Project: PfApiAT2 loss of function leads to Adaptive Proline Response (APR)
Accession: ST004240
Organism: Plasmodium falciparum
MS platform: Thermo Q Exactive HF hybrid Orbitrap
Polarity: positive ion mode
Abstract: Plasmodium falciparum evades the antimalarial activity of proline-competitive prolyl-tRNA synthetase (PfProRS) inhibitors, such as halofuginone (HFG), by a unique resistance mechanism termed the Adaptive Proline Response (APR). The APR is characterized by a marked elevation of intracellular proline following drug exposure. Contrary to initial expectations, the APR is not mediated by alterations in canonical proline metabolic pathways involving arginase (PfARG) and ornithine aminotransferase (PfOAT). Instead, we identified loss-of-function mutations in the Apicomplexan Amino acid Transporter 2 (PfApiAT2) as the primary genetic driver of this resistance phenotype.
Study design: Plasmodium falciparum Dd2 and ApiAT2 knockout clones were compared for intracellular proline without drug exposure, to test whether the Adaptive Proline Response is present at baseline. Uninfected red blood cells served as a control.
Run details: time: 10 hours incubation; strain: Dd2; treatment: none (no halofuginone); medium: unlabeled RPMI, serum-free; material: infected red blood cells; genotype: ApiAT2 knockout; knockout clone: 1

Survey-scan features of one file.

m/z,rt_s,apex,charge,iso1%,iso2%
236.070,23,5.5e5,1,11,-
77.037,23,3.5e5,-,-,-
170.026,23,2.5e5,-,-,-
101.071,23,1.3e6,-,-,-
130.159,23,1.1e6,-,-,-
212.074,23,1.0e6,1,11,16
760.583,23,4.5e5,1,47,12
117.066,23,4.3e5,-,-,-
210.058,23,3.7e5,1,12,-
788.615,23,2.8e5,1,48,-
116.082,23,2.2e5,-,-,-
131.081,23,2.2e5,-,-,-
99.055,23,2.1e5,-,-,-
130.061,23,2.1e5,-,-,-
196.169,23,1.3e6,-,-,-
118.065,23,1.1e6,-,-,-
231.116,23,8.4e5,-,-,-
75.100,23,5.7e5,-,-,-
171.149,23,5.2e5,-,-,-
91.050,23,4.4e5,-,-,-
107.967,23,3.5e5,-,-,-
98.071,23,3.1e5,-,-,-
97.076,23,3.0e5,-,-,-
90.977,23,2.5e5,-,-,-
133.982,23,2.1e5,-,-,-
130.159,24,1.4e6,1,8,-
335.313,24,1.2e6,1,11,-
284.330,24,1.1e6,1,18,-
520.508,24,3.2e5,1,44,-
532.355,24,2.4e5,-,-,-
630.617,24,2.2e5,1,55,28
708.510,24,2.0e5,1,57,-
104.107,26,4.6e5,-,-,-
118.065,26,5.5e5,-,-,-
130.159,27,8.0e5,-,-,-
74.060,27,2.5e5,-,-,-
144.982,29,4.2e5,-,-,-
114.092,29,3.7e5,-,-,-
296.045,31,8.3e5,1,6,-
130.159,31,7.8e5,-,-,-
83.060,31,2.9e5,-,-,-
520.509,33,2.1e5,-,-,-
163.133,35,1.2e6,-,-,-
118.065,35,4.7e5,-,-,-
130.159,36,1.4e6,-,-,-
144.982,36,4.2e5,-,-,-
118.065,36,5.4e5,-,-,-
346.222,36,2.0e5,-,-,-
114.092,42,4.0e5,-,-,-
130.159,43,7.7e5,-,-,-
144.982,43,4.8e5,-,-,-
118.065,44,5.0e5,-,-,-
144.982,46,5.1e5,1,5,-
118.065,47,4.9e5,-,-,-
114.092,47,4.6e5,-,-,-
185.114,47,2.2e5,-,-,-
146.980,49,2.2e5,-,-,-
100.076,50,4.5e5,-,-,-
144.982,51,5.0e5,-,-,-
118.065,51,5.3e5,-,-,-
130.159,52,1.1e6,-,-,-
338.341,52,4.2e5,1,23,-
130.159,53,6.5e5,-,-,-
102.128,53,4.6e5,-,-,-
118.065,53,4.7e5,-,-,-
118.065,56,4.7e5,-,-,-
250.987,56,1.4e6,-,-,-
265.003,56,5.3e5,-,-,-
114.092,56,4.8e5,-,-,-
230.140,56,4.1e5,-,-,-
272.969,56,4.0e5,-,-,-
294.951,56,2.1e5,-,-,-
130.159,57,7.5e5,-,-,-
166.097,57,2.4e5,1,12,-
102.128,58,3.8e5,-,-,-
130.159,59,6.0e5,-,-,-
130.159,64,6.9e5,-,-,-
118.065,64,5.0e5,-,-,-
114.092,64,4.4e5,-,-,-
223.988,65,4.7e5,-,-,-
195.088,65,2.5e5,1,8,-
74.096,67,1.4e6,-,-,-
100.076,68,5.0e5,-,-,-
356.066,71,2.9e5,1,14,-
369.351,71,4.8e5,1,31,-
114.092,71,4.3e5,-,-,-
355.063,71,1.4e6,-,-,-
275.258,72,3.3e5,-,-,-
97.065,72,2.2e5,-,-,-
123.081,73,5.3e5,-,-,-
114.092,73,4.4e5,-,-,-
118.065,74,5.2e5,-,-,-
195.123,74,2.2e5,-,-,-
416.267,75,3.1e5,1,20,-
421.222,75,2.9e5,1,24,-
364.341,75,2.7e5,1,22,-
336.310,76,4.9e5,-,-,-
319.284,76,4.2e5,-,-,-
151.096,76,2.2e5,-,-,-
228.195,77,2.4e5,-,-,-
125.071,77,2.1e5,-,-,-
169.086,77,2.4e5,-,-,-
146.081,79,3.4e5,-,-,-
164.092,81,3.6e5,-,-,-
380.336,81,3.3e5,1,24,-
460.293,81,3.3e5,1,23,-
465.249,81,2.2e5,1,22,-
265.003,82,1.2e6,-,-,-
130.159,82,6.5e5,-,-,-
158.154,82,3.8e5,-,-,-
100.076,85,4.7e5,-,-,-
272.969,85,3.2e5,-,-,-
118.065,87,5.0e5,-,-,-
429.318,88,3.5e5,1,28,-
424.363,89,5.0e5,1,23,-
504.320,89,2.8e5,1,24,-
130.159,90,5.1e5,-,-,-
429.318,93,3.4e5,-,-,-
130.159,93,4.2e5,-,-,-
97.421,93,3.1e5,-,-,-
100.312,93,2.3e5,3,34,-
130.159,95,4.3e5,-,-,-
97.421,95,3.1e5,-,-,-
768.667,95,2.9e5,1,48,-
420.331,95,2.2e5,-,-,-
794.684,95,4.9e5,1,49,-
767.657,96,3.6e5,-,-,-
792.669,96,6.5e5,1,43,-
740.639,96,2.6e5,1,54,-
790.654,96,2.1e5,1,41,-
297.242,96,2.1e5,1,24,-
295.226,96,8.6e5,1,20,-
293.210,96,8.3e5,-,-,-
277.216,96,4.2e5,-,-,-
311.221,96,4.1e5,1,23,-
764.638,96,2.0e5,1,58,-
766.653,96,7.1e5,-,-,-
641.478,97,1.1e6,1,41,-
655.493,97,8.2e5,1,51,-
627.462,97,7.9e5,1,44,10
73.715,97,6.2e5,-,-,-
669.509,97,4.2e5,1,47,-
696.590,97,3.1e5,-,-,-
371.357,97,2.8e5,-,-,-
782.648,97,2.0e5,1,68,-
613.446,97,3.9e5,1,55,-
708.508,97,2.2e5,-,-,-
659.500,97,2.2e5,-,-,-
666.601,97,2.7e5,-,-,-
677.550,97,2.0e5,-,-,-
387.289,98,2.6e5,-,-,-
599.503,98,2.5e5,1,34,-
625.518,98,2.4e5,-,-,-
684.554,98,1.7e6,1,44,-
605.550,98,1.7e6,1,46,10
645.542,98,1.3e6,1,58,13
656.524,98,9.6e5,-,-,-
682.539,98,6.0e5,1,39,-
667.527,98,5.5e5,1,44,-
626.570,98,4.6e5,1,39,-
361.273,98,4.4e5,1,24,-
669.543,98,4.4e5,1,51,-
693.542,98,4.3e5,1,41,19
287.236,98,3.5e5,-,-,-
671.560,98,3.5e5,1,47,-
691.526,98,3.2e5,1,46,-
607.389,98,3.2e5,-,-,-
698.607,98,3.1e5,1,50,-
71.175,98,2.9e5,-,-,-
684.201,98,2.7e5,-,-,-
652.585,98,2.0e5,1,36,-
577.518,98,1.8e6,1,38,11
641.511,98,1.3e6,1,47,-
601.518,98,1.0e6,1,46,-
619.529,98,1.0e6,-,-,-
73.716,98,9.7e5,-,-,-
665.509,98,7.7e5,1,44,-
70.951,98,5.8e5,-,-,-
70.727,98,4.6e5,-,-,-
595.529,98,4.4e5,1,40,-
577.389,98,4.3e5,1,55,-
610.183,98,4.2e5,1,56,43
73.827,98,4.1e5,-,-,-
624.556,98,3.7e5,1,41,-
73.394,98,3.6e5,-,-,-
623.561,98,3.4e5,-,-,-
654.566,98,3.3e5,-,-,-
710.570,98,2.9e5,1,53,-
70.503,98,2.7e5,-,-,-
327.288,98,2.5e5,-,-,-
71.063,98,2.1e5,-,-,-
639.496,99,6.8e5,1,46,-
621.545,99,5.5e5,1,58,-
575.502,99,4.7e5,-,-,-
584.524,99,3.7e5,-,-,-
335.257,99,3.2e5,-,-,-
73.714,99,3.1e5,-,-,-
219.174,99,3.0e5,-,-,-
648.555,99,2.5e5,-,-,-
652.551,99,2.3e5,-,-,-
